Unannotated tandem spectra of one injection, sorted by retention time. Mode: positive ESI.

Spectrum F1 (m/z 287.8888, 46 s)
156.8894=22.9;159.9946=21.8;172.8739=14.9;190.8727=20.0;190.9225=21.5;
196.8931=13.8;203.0464=25.8;208.8862=33.8;209.8929=12.7;217.8846=16.0;
217.9843=14.9;219.8786=17.1;221.9083=17.8;226.8982=27.3;230.8960=18.9;
244.8662=18.5;244.9061=16.0;248.8985=16.0;254.8966=19.3;255.8936=25.5;
256.8803=25.5;260.8944=21.1;261.7910=14.6;262.8825=16.0;264.8752=19.3;
264.9257=21.1;266.8786=14.2;266.9088=27.6;269.1594=13.1;274.9892=22.5;
280.8882=14.9;282.8863=100.0;282.9270=31.6;283.8849=14.6;284.8808=19.6;
284.9339=21.5

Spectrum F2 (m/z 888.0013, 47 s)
333.7604=87.9;484.7940=58.6;486.7744=44.8;492.7839=17.2;533.9515=84.5;
549.8140=53.5;579.9258=63.8;608.7638=43.1;620.8198=58.6;646.6052=67.2;
650.6047=46.6;654.6572=68.9;680.6257=84.5;681.6062=36.2;709.7977=75.9;
710.6665=53.5;711.8488=55.2;714.5881=32.8;726.9160=63.8;735.7593=39.6;
741.6159=56.9;746.6318=50.0;778.7847=65.5;778.8290=43.1;786.6430=58.6;
797.7379=100.0;807.9892=29.3;812.8163=63.8;834.7019=84.5;843.9452=48.3;
845.9734=70.7;887.9994=100.0

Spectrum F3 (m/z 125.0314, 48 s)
84.9596=57.4;107.0714=34.4;125.0326=100.0

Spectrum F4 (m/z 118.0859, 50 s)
103.0535=4.8;118.0858=100.0

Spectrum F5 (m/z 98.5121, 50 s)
87.0014=77.4;90.5241=100.0

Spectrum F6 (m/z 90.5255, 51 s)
88.0223=100.0

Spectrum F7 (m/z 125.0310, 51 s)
97.0747=100.0;105.9411=28.1;125.0326=89.1

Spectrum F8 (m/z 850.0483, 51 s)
215.9639=9.4;216.9554=9.0;227.9093=16.4;247.9303=10.9;250.2017=11.6;
261.9679=12.7;278.9226=14.2;299.9204=8.1;319.9462=9.6;328.9729=10.1;
335.9356=8.1;338.9482=9.0;339.9480=10.9;359.9413=12.3;378.7590=12.5;
381.9380=9.4;388.9982=8.8;431.9470=13.8;493.0971=8.8;512.7065=7.9;
522.0162=11.2;563.9713=9.2;565.9653=8.5;584.7659=14.4;586.9504=10.7;
643.7723=8.5;644.8976=11.4;645.0793=14.7;675.9815=8.5;676.9639=8.8;
684.9368=11.2;708.7651=8.1;807.9990=100.0;808.1416=12.0;809.0104=9.4;
850.0455=26.0

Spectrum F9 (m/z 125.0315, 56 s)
84.9596=36.2;96.0434=60.2;102.0370=34.8;105.9329=35.5;106.9440=31.9;
108.0479=52.2;125.0325=100.0

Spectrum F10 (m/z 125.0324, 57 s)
81.0474=35.3;84.9605=44.5;97.0062=36.1;106.0250=40.3;115.0284=53.8;
125.0314=100.0

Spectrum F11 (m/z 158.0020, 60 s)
90.9747=43.2;100.0726=43.2;106.9928=46.8;115.9791=46.8;116.0690=58.5;
117.0262=58.5;125.0025=100.0;140.0733=22.5;154.0587=25.2;158.0057=64.0

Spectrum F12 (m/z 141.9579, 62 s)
82.0275=100.0;82.0473=17.0;91.9443=24.2;98.9838=43.9;99.0471=30.2;
99.9811=15.4;113.9606=40.6;141.9571=32.4

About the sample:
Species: Homo sapiens
Acquired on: maXis
Study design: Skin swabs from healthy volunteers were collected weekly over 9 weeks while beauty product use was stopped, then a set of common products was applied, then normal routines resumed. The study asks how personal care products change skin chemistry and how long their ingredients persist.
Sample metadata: material: skin swab, Armpit; method: C18 positive ESI, maXis Q-TOF; treatment: common beauty products applied; time: week 4; clinical group: healthy
Study: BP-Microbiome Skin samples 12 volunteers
